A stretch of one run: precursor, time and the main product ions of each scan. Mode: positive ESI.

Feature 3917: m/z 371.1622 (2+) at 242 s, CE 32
84.0443:20
84.0807:16
86.0964:90
102.0544:11
129.1023:23
130.0504:15
143.1180:100
147.0760:16
171.1124:13
198.1242:16
322.1744:37
322.6761:8
327.1658:21
473.2330:32

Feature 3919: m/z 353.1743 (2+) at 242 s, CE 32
72.0809:27
74.0601:16
84.0444:17
84.0808:40
86.0964:78
88.0393:35
129.1023:100
130.0499:11
132.1020:25
175.0715:17
186.1236:13
272.1787:14
419.2260:11
490.2607:11

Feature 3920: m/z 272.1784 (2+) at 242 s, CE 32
56.0498:29
72.0809:51
74.0601:100
84.0445:62
84.0809:32
86.0965:49
129.1023:79
138.1277:20
203.1029:26
240.1339:24
272.1794:19
295.1642:17
313.2600:27
442.3023:24

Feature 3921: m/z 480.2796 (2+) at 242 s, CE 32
84.0808:26
129.1024:100
147.0764:7
186.1238:19
222.1237:8
240.1344:28
371.2287:11
419.2236:10
471.2744:18
471.7773:8
480.2809:30
490.2624:16
589.3307:12
702.4162:10

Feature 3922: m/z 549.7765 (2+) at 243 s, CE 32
84.0807:6
110.0714:7
129.1022:8
201.1235:9
262.6473:5
318.1792:6
411.2134:7
433.2258:6
485.7465:6
527.7640:9
540.7715:5
541.2658:12
549.7768:100
711.3874:6

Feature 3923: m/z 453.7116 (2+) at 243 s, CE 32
72.0810:10
84.0444:34
84.0810:13
101.0709:13
102.0551:18
110.0716:9
129.0661:19
129.1009:13
130.0499:62
147.0765:100
207.1497:17
218.1127:11
224.1762:15
240.0973:13

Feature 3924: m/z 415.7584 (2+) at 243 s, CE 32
84.0808:68
86.0963:6
101.1075:6
129.1023:100
147.0763:7
186.1239:21
197.1652:8
234.1086:6
257.1603:6
407.2453:8
415.7580:57
419.2253:6
490.2612:10
589.3296:12

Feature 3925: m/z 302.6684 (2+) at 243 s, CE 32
60.0447:36
69.0697:7
86.0965:19
106.0500:37
236.1510:15
258.1083:68
270.6615:8
275.1345:24
279.6666:10
293.6639:13
302.6691:100
386.2026:17
471.2905:7
517.3049:8

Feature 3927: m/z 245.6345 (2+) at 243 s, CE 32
56.0497:16
74.0600:34
84.0444:32
84.0808:30
113.0344:14
129.1024:100
183.9124:41
186.1241:38
199.9449:15
213.9602:14
217.9538:19
234.1079:31
240.1331:24
419.2261:36

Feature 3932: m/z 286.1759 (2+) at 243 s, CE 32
56.0500:28
72.0811:100
74.0599:77
84.0441:47
84.0809:72
86.0968:79
112.1129:24
129.1020:85
203.1039:26
263.1716:21
272.1780:66
272.6753:25
295.1718:21
313.2548:26

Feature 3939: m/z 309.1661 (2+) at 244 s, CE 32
55.0547:8
70.0653:6
72.0808:100
74.0061:6
84.0811:6
86.0967:8
106.0506:7
116.0710:18
129.1026:8
187.1110:6
200.0377:7
274.1849:12
403.2299:31
518.2586:28

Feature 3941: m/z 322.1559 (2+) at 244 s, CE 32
60.0446:26
72.0809:83
84.0444:100
84.0811:54
86.0967:53
88.0395:28
101.0709:31
110.0715:33
129.1024:35
134.0452:54
139.0862:18
238.1198:44
439.2321:29
488.2592:15

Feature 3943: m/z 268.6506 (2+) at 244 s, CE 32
70.0649:40
84.0444:56
86.0966:100
110.0717:34
136.0618:68
189.1058:56
253.8786:46
259.7030:42
268.6487:40
270.9551:25
326.9789:23
405.1974:38
407.2944:23
441.2160:21

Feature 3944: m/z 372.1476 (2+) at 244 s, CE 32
84.0442:49
84.0803:63
86.0964:100
87.0996:19
110.0710:60
129.1025:87
130.0508:24
143.1187:24
161.8529:20
357.5028:26
357.8397:22
372.1427:42
387.7722:21
395.1564:20

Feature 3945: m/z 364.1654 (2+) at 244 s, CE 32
70.0655:26
83.3399:24
84.0444:29
84.0801:57
88.6904:27
110.0713:49
129.1021:100
235.0179:73
331.3814:28
347.0675:33
508.6332:27

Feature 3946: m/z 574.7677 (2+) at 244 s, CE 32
84.0443:35
84.0811:49
86.0961:38
101.0707:23
110.0713:100
129.1023:100
136.0760:21
147.0758:24
203.1009:45
215.1391:29
231.0986:27
574.7593:77
656.0630:28
767.0385:22

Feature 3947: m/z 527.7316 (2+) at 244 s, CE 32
84.0446:27
84.0813:42
86.0968:70
101.0709:23
110.0717:89
129.1016:50
133.0614:16
138.0549:18
155.1192:15
201.1237:82
203.1188:100
213.0979:32
390.2088:36
584.2311:15

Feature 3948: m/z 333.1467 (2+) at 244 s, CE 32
70.0653:34
84.0450:27
84.0813:22
85.9813:17
86.0972:22
110.0718:100
120.0812:24
139.0845:20
151.6792:18
201.1262:23
218.8693:32
266.1156:17
297.1855:20
315.1958:51

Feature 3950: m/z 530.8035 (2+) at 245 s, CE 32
84.0808:17
86.0964:36
110.0714:99
129.1023:39
141.1026:10
156.0771:52
201.1235:100
229.1180:16
454.9248:11
525.2896:19
532.8035:10
624.8668:11
681.8851:30
682.3872:18

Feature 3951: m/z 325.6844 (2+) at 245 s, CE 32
70.0652:100
84.0805:6
86.0962:7
110.0714:57
150.0656:9
183.1125:9
187.1080:32
205.0956:6
290.1719:5
302.8062:6
325.6855:22
367.2061:11
395.2013:9
464.2666:6

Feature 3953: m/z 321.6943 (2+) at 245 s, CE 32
60.0449:39
84.0443:22
84.0808:55
85.0285:95
86.0317:24
86.0966:37
95.0858:25
99.0805:37
100.0841:29
110.0718:100
129.1030:36
130.0874:25
304.1777:35
439.2306:39

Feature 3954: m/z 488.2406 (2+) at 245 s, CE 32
72.0809:85
84.0444:37
84.0809:28
101.0710:27
129.1023:54
130.0498:63
147.0765:100
217.0822:32
226.1192:19
234.1085:98
240.1345:19
244.1306:19
488.2473:18
742.3666:23

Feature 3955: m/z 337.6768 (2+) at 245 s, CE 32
70.0654:19
84.0443:100
86.0966:67
102.0548:20
132.1024:20
249.1277:14
263.0587:16
274.0947:23
288.1510:32
297.1560:46
397.1857:27
399.2330:14
414.2081:17
525.2446:25

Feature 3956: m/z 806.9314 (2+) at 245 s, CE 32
129.1023:3
156.0769:14
201.1236:9
229.1176:3
267.1083:2
343.1626:4
414.1988:4
729.4026:3
738.4067:7
738.8948:4
798.4230:4
806.9241:100
949.5190:4
1086.5813:3

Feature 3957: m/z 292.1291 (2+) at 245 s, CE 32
103.0386:10
110.0720:28
119.0497:11
121.0289:19
136.0760:100
136.0978:9
156.0768:67
167.0352:18
197.0459:13
214.0714:14
232.0817:12
261.8912:13
274.0908:23
420.1890:12

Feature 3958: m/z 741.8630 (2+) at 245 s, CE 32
110.0714:12
129.1023:10
157.0974:6
187.1441:43
215.1391:7
218.1499:6
590.2742:9
625.7921:5
626.2933:5
634.7969:100
635.2974:39
741.8670:58
1268.5885:14
1269.5865:5

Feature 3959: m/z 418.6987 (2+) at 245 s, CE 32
60.0449:29
70.0651:26
84.0447:24
84.0806:32
86.0964:40
88.0393:25
110.0714:100
129.1021:61
134.0449:23
156.0776:15
173.1288:18
201.1244:41
401.1795:18
410.1852:38

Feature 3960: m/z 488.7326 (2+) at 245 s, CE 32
72.0809:96
84.0444:36
84.0808:25
101.0709:29
129.1022:51
130.0498:64
147.0765:100
199.0709:18
217.0813:29
234.1084:88
239.1513:17
240.1331:17
244.1295:19
742.3712:24

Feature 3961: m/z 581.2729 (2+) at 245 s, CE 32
84.0440:50
84.0807:47
101.0702:27
102.0546:32
110.0716:77
129.1024:60
130.0496:71
141.0659:46
147.0765:100
159.0765:69
187.0706:43
217.0822:33
234.1100:96
240.1366:21

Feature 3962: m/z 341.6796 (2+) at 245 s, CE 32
76.1664:18
84.0808:56
86.0964:52
110.0709:100
129.1030:44
156.0774:23
240.1400:29
242.1149:23
254.1390:20
283.1158:40
305.1510:62
319.6857:91
320.1884:29
323.1585:82

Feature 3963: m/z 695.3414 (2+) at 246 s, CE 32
110.0712:19
121.0288:9
126.0553:17
129.1024:36
136.0756:22
138.0549:60
168.0657:23
186.0776:9
204.0866:27
274.0916:17
366.1418:12
550.1805:10
686.8329:11
695.3439:100

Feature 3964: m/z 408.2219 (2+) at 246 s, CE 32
84.0808:68
86.0966:43
88.0395:14
110.0713:100
129.1024:38
156.0767:56
201.1229:27
379.2048:36
379.4511:26
403.4572:18
403.7071:39
403.9554:26
404.2036:16
451.7249:13

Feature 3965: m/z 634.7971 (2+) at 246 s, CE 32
101.0710:7
110.0715:14
129.1025:11
138.0544:5
157.0973:7
185.0920:4
216.0991:5
218.1507:6
570.2944:4
590.2758:7
590.7718:5
625.7908:5
626.2874:8
634.7976:100

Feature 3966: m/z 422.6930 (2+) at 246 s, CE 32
70.0653:44
74.0602:15
84.0445:15
84.0808:71
86.0966:43
110.0713:38
129.1024:100
130.0867:15
147.1131:15
201.1238:14
203.1023:31
204.1340:16
275.1723:17
615.4102:14

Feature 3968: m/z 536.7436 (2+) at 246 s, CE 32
84.0445:56
84.0809:100
86.0961:29
88.0394:28
110.0716:85
112.1117:64
129.1023:93
129.1389:48
132.0771:36
159.0928:37
203.1020:33
231.0999:28
408.2946:52
536.7393:29

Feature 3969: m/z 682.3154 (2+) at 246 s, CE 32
110.0714:100
129.1022:42
156.0769:55
158.0923:21
186.0875:18
266.1605:12
267.1108:9
299.1709:8
436.2305:8
532.8032:8
673.3725:15
673.8620:8
799.4475:9
927.5323:8

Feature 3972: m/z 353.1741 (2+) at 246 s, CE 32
72.4283:35
84.0810:60
86.0969:100
110.0708:44
116.0720:31
122.7841:31
129.1026:66
160.8086:36
162.8938:36
383.8461:39

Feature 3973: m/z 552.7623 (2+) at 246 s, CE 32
84.0444:55
84.0808:35
101.0711:29
110.0718:30
129.1021:68
130.0498:61
147.0765:93
199.0711:31
217.0816:38
234.1085:100
337.1515:27
355.1617:43
749.3912:38
817.9177:44

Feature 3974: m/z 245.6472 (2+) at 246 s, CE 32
74.0601:28
84.0446:28
86.0969:17
104.1071:23
113.0345:35
129.1023:43
183.9124:100
199.9441:30
201.9213:26
213.9610:29
217.9544:44
227.9381:18
231.9706:23
240.1343:19

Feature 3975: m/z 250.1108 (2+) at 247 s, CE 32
69.0699:29
70.0288:22
86.0964:100
88.0394:75
110.0713:91
188.0930:17
197.0971:17
253.0927:47
269.1593:24
287.0768:21
308.0992:44
332.0988:25
333.0842:19
422.1666:22

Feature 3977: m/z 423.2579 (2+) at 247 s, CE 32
70.0652:16
74.0600:13
84.0808:49
129.1022:71
130.0864:11
140.0706:10
147.1132:13
203.1025:27
204.1350:19
231.0975:12
275.1710:18
423.2586:100
487.3250:11
615.4181:11

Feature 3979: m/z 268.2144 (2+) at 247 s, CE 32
58.0655:26
84.0809:28
112.1123:36
213.1616:16
222.1681:10
250.6957:31
251.1970:9
259.2112:7
259.7014:100
260.2028:27
268.2144:88
389.2808:7
407.2904:25
478.3654:8

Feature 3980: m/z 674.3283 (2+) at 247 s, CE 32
101.0706:5
129.1021:11
227.0662:6
355.1634:9
477.2428:5
552.2948:10
552.7939:4
576.3114:10
665.3218:23
665.8246:11
674.3290:100
691.3394:8
819.4286:7
947.5009:5

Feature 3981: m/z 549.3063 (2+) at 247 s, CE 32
84.0807:16
110.0715:12
129.1024:30
156.0767:6
201.1237:5
203.1020:9
240.1341:4
529.3166:8
534.2647:4
534.5856:4
540.3077:4
542.9323:3
549.3075:100
858.4813:3

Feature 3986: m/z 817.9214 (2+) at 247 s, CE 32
129.1024:3
138.0543:3
204.0854:4
351.6397:3
676.3550:4
691.8666:7
740.8808:4
749.3941:28
749.8896:16
760.4006:6
795.3649:4
808.9072:3
809.4065:3
817.9117:100

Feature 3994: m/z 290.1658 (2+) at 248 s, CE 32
70.0653:100
71.0684:4
86.0965:17
110.0715:61
116.0707:36
150.0663:4
156.0758:12
218.6377:6
233.1082:5
235.1188:5
290.1666:25
367.2062:9
395.1997:9
464.2570:5

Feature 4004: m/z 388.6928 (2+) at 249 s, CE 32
84.0441:16
84.0805:32
86.0965:100
88.0392:13
110.0708:12
128.1070:11
129.1022:74
132.1025:55
187.0710:13
240.1329:11
314.1342:12
353.1692:13
357.1686:13
388.6926:13

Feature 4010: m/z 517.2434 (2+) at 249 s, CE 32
84.0441:45
84.0807:45
87.0553:21
88.0397:35
101.0712:23
106.0501:21
110.0717:22
129.1024:100
130.0660:42
132.0773:32
141.0662:20
159.0919:26
226.0820:20
654.3124:19

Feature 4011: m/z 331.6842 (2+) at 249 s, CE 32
70.0652:100
84.0810:25
85.0285:7
99.0920:8
110.0714:58
120.0810:14
129.1022:91
136.0755:7
187.1079:9
226.1554:41
234.1439:18
267.1298:10
313.1880:9
407.2073:9

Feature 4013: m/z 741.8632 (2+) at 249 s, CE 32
129.1025:41
157.0975:20
185.0924:14
187.1442:41
261.1560:13
295.1418:13
445.2415:39
532.2729:15
629.7883:48
634.7977:100
635.2981:42
703.3443:16
741.8705:52
946.4164:20

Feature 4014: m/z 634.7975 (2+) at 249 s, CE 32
101.0709:7
105.0663:4
110.0714:15
129.1023:15
157.0991:9
216.0997:6
218.1513:7
433.2432:4
586.2727:4
590.2687:8
590.7673:5
625.7941:6
626.2856:7
634.7961:100

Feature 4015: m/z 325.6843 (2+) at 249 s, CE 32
70.0652:100
84.0448:9
86.0967:9
110.0711:62
111.0749:9
116.0725:12
120.1335:8
187.1080:27
298.0551:14
325.6852:28
395.2041:13

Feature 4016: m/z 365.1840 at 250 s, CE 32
51.2468:47
53.8883:49
70.0650:54
84.0813:50
110.0710:100
307.5482:50

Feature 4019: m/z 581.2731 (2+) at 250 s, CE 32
84.0445:29
84.0809:20
102.0550:20
129.1024:35
130.0502:51
141.0661:37
147.0766:83
159.0765:45
187.0713:35
217.0814:25
234.1086:100
240.1340:17
581.2752:23
928.4410:24

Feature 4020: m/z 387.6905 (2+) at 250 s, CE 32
70.0653:11
84.0445:35
86.0964:100
88.0393:21
102.0547:13
132.1017:51
247.1304:13
254.1243:18
271.1497:16
322.1543:15
331.1660:19
378.7032:15
528.2548:12
643.2819:24

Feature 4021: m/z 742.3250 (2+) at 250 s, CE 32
129.1024:58
157.0970:28
185.0923:24
186.1237:21
187.1443:48
295.1422:22
445.2418:50
532.2729:21
629.7858:52
630.2877:26
634.7981:100
635.2968:45
703.3373:22
946.4260:30

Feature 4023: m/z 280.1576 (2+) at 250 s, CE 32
70.0652:10
71.0689:3
114.0556:4
115.0584:2
116.0706:100
117.0741:55
119.0496:3
120.0524:3
122.0685:2
136.0758:71
137.0791:86
147.0435:3
148.0473:3
263.1104:9

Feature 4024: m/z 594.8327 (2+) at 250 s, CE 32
84.0445:12
84.0809:34
129.1023:100
130.0501:14
147.0765:19
186.1238:22
212.1023:10
234.1085:20
240.1343:13
490.2626:12
585.8300:41
586.3229:57
586.8173:21
594.8342:99

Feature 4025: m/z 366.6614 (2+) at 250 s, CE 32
70.0289:19
84.0445:100
86.0965:45
88.0395:28
101.0709:18
102.0550:36
130.0499:64
147.0766:38
183.1130:19
201.1235:74
229.1184:21
243.1081:16
295.1148:16
343.1622:16

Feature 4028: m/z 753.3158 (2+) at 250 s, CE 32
129.1020:15
350.1840:4
421.2177:4
493.2036:5
511.2127:7
603.2631:4
608.2362:5
626.2349:3
639.2756:12
640.7905:5
646.2907:4
737.2776:6
744.8135:5
753.3246:100

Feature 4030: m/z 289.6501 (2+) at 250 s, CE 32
70.0653:69
86.0964:10
110.0715:42
116.0707:27
128.0022:14
146.0112:8
156.0760:7
200.0597:14
218.0696:11
243.0805:9
258.0649:56
276.0756:100
367.2070:6
395.2023:6

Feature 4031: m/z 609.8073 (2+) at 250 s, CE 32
101.0705:6
129.1022:11
226.1190:4
240.1336:4
465.7434:4
477.2410:5
552.2889:6
576.3103:12
600.8041:4
601.3030:6
609.8076:100
691.3395:10
819.4349:7
947.4844:4

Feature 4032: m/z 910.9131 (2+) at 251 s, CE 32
129.1027:10
132.0779:5
138.0548:9
186.0778:4
204.0870:4
226.0841:5
243.1091:5
269.8284:5
323.0983:4
633.1593:17
691.3587:4
762.3997:5
902.3760:5
910.9032:100

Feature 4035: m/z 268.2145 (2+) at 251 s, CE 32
58.0655:22
84.0808:27
86.0966:11
112.1121:33
213.1609:15
222.1675:7
250.6963:27
251.1985:6
259.2092:9
259.7015:100
260.2032:26
268.2141:86
389.2781:7
407.2900:24

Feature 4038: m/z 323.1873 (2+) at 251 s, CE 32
70.0653:10
84.0447:7
86.0963:10
90.0551:10
115.0866:7
175.1192:6
248.6409:5
257.6393:11
266.6453:43
267.1468:9
288.2030:6
314.1825:21
314.6818:7
323.1869:100

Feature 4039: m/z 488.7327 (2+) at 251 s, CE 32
72.0809:100
84.0444:31
84.0810:17
102.0553:15
106.0499:61
129.1024:41
239.1511:12
240.1338:15
337.1506:18
355.1609:52
372.1876:11
377.6732:11
383.1538:12
754.3381:29

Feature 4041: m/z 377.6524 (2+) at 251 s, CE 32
70.0288:20
84.0446:17
86.0965:65
155.1177:10
201.1236:100
229.1189:12
237.0978:8
308.1346:11
377.6534:7
380.1177:14
398.1259:16
509.1611:7
526.1884:52
527.1847:10

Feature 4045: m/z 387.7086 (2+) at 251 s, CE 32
70.0653:9
84.0445:20
86.0964:11
90.0549:7
102.0552:10
115.0866:6
258.6655:7
322.1618:9
323.1883:8
331.1672:19
331.6673:4
378.7036:16
379.1982:8
387.7091:100

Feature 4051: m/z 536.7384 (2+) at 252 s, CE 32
84.0445:30
84.0808:19
101.0710:26
110.0716:51
129.1023:18
136.0757:14
155.0817:20
183.0768:16
195.0870:16
276.1560:17
311.1347:26
470.2366:12
536.7380:100
633.3005:11

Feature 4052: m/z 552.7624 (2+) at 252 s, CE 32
84.0444:48
84.0806:25
101.0709:18
129.1025:43
130.0498:63
147.0765:100
217.0818:34
234.1085:82
240.1341:18
337.1472:18
355.1606:55
552.7701:37
704.3541:20
853.4008:22

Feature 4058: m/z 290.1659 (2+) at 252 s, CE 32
70.0652:100
86.0965:11
99.0923:5
110.0715:63
116.0707:37
150.0674:4
156.0764:10
218.6366:6
235.1178:7
258.0662:13
276.0749:20
290.1660:21
367.2101:8
395.2043:9

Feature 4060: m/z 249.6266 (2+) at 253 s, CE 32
110.0715:63
132.0809:70
144.0810:73
159.0919:58
170.0601:71
189.6001:100
190.1026:22
203.5970:28
213.0986:37
235.1192:30
237.1361:22
241.1130:77
241.6152:21
312.1638:22

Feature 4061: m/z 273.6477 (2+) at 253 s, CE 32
70.0652:19
84.0444:100
85.0286:12
86.0965:68
102.0551:13
112.0870:17
132.1018:12
232.6345:15
255.6367:19
286.1514:18
288.2029:26
397.1828:48
399.2348:19
417.2455:12

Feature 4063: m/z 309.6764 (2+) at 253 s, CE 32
84.0443:45
84.0807:37
86.0965:82
102.0556:24
129.1024:100
132.1021:22
140.0706:31
185.0919:18
212.1027:12
221.1281:12
240.1335:37
260.1985:25
300.6714:68
301.1698:18

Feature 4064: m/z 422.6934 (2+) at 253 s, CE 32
70.0653:10
72.0809:5
84.0442:5
84.0806:6
86.0965:100
110.0715:7
116.0707:10
129.1018:7
229.1199:5
386.2114:6
422.6953:13
501.2416:12
616.2653:9
731.2919:18

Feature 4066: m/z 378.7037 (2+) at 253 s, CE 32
70.0655:9
84.0445:17
86.0964:15
102.0550:10
166.0973:13
249.6605:7
304.1494:9
305.1790:8
313.1567:41
313.6569:9
322.1587:7
369.6982:100
370.1984:29
378.7048:32

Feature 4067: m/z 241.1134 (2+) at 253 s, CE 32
110.0715:67
144.0808:98
170.0603:76
183.9122:53
189.5998:100
190.1008:22
201.9215:18
203.5975:15
213.0984:19
227.0195:29
227.9392:22
229.0018:28
235.1196:55
243.0187:16

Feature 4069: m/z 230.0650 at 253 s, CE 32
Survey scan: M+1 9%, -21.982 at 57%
70.0654:14
71.0691:6
84.9594:7
86.0956:4
94.9629:4
120.8411:5
170.9164:4
185.9066:8
203.9182:5
215.9147:5
230.0645:100

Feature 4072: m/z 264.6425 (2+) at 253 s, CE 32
70.0653:22
84.0445:100
86.0965:64
112.0869:19
115.0863:10
132.1021:9
199.0943:10
232.6352:11
255.6356:11
286.1499:19
288.2031:19
369.1856:9
397.1831:38
399.2345:20

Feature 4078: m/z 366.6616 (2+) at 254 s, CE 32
84.0446:47
84.0808:47
86.0963:36
102.0545:21
110.0717:100
129.1015:21
130.0503:22
138.0549:40
147.0777:19
168.0674:29
201.1228:31
223.1546:75
251.1528:76
276.1068:89

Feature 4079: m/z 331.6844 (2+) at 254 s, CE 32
52.0558:18
70.0653:100
84.0811:22
96.0377:21
105.3441:18
110.0719:70
129.1039:26
152.3180:16

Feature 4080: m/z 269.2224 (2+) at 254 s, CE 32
58.0654:20
84.0809:21
112.1120:27
214.1689:8
223.1741:6
242.6978:6
251.7038:28
252.2032:7
260.2150:11
260.7093:85
261.2107:24
269.2223:100
409.3066:19
480.3810:8

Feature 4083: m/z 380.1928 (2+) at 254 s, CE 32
72.0810:10
84.0439:3
84.0807:4
86.0966:10
110.0715:57
129.0663:5
129.1020:7
156.0471:3
156.0770:100
197.1284:11
217.0630:3
240.1354:3
362.1814:3
380.1930:94

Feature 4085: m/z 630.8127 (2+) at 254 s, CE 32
101.0710:6
110.0708:8
129.1024:18
175.1186:9
355.1577:10
489.2787:12
508.7781:12
509.2660:5
604.3000:12
621.8022:35
622.3082:19
630.8058:100
732.3905:11
860.4495:8

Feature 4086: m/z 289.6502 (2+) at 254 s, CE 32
70.0652:100
86.0965:19
110.0715:55
116.0707:40
150.0668:7
156.0484:5
156.0768:17
233.1072:13
243.0805:24
276.0771:5
367.2104:10
368.1573:7
395.1976:9
464.2609:6

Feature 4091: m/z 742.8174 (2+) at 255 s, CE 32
110.0712:28
121.0667:24
129.1015:96
138.0546:51
157.0984:34
186.1244:39
204.1329:25
295.1395:37
370.2151:26
445.2388:100
532.2686:28
630.2753:61
630.7847:36
947.3870:40

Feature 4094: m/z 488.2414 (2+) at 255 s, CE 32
72.0809:100
84.0446:51
84.0807:55
101.0710:32
129.1023:88
130.0502:63
147.0770:86
199.0711:23
217.0839:29
226.1188:29
234.1066:69
239.1500:21
488.2346:39
576.2928:23

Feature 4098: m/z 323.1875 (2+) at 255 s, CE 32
70.0652:50
84.0440:20
84.0804:28
86.0959:26
115.0865:22
116.0710:74
129.1020:61
218.8687:11
258.8623:11
266.6447:36
308.9016:12
314.1820:14
323.1880:100
370.7073:16

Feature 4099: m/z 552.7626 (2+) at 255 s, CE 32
84.0445:66
84.0810:46
101.0710:34
110.0712:52
129.1022:78
130.0504:65
147.0767:89
217.0831:31
227.0677:23
234.1087:100
239.1510:22
337.1527:24
355.1614:58
576.3010:31

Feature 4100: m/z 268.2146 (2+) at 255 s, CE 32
58.0652:39
84.0812:42
112.1117:47
213.1623:19
233.1286:15
250.6965:33
251.7056:18
259.2113:11
259.7008:100
260.2054:34
260.7083:69
268.2150:89
391.2865:11
407.2858:16

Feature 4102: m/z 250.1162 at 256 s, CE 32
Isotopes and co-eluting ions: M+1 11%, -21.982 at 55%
110.0719:1
186.0224:1
188.9693:1
206.9796:1
232.0774:1
235.9498:1
236.9920:1
250.1165:100

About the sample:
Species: Homo sapiens
Mass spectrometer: Thermo Q Exactive HF-X Orbitrap
Preparation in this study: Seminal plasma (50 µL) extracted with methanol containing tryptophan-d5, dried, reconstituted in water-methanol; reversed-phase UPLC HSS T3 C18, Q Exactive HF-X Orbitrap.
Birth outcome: Live birth
Material: seminal plasma
Clinical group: normal semen quality
Sample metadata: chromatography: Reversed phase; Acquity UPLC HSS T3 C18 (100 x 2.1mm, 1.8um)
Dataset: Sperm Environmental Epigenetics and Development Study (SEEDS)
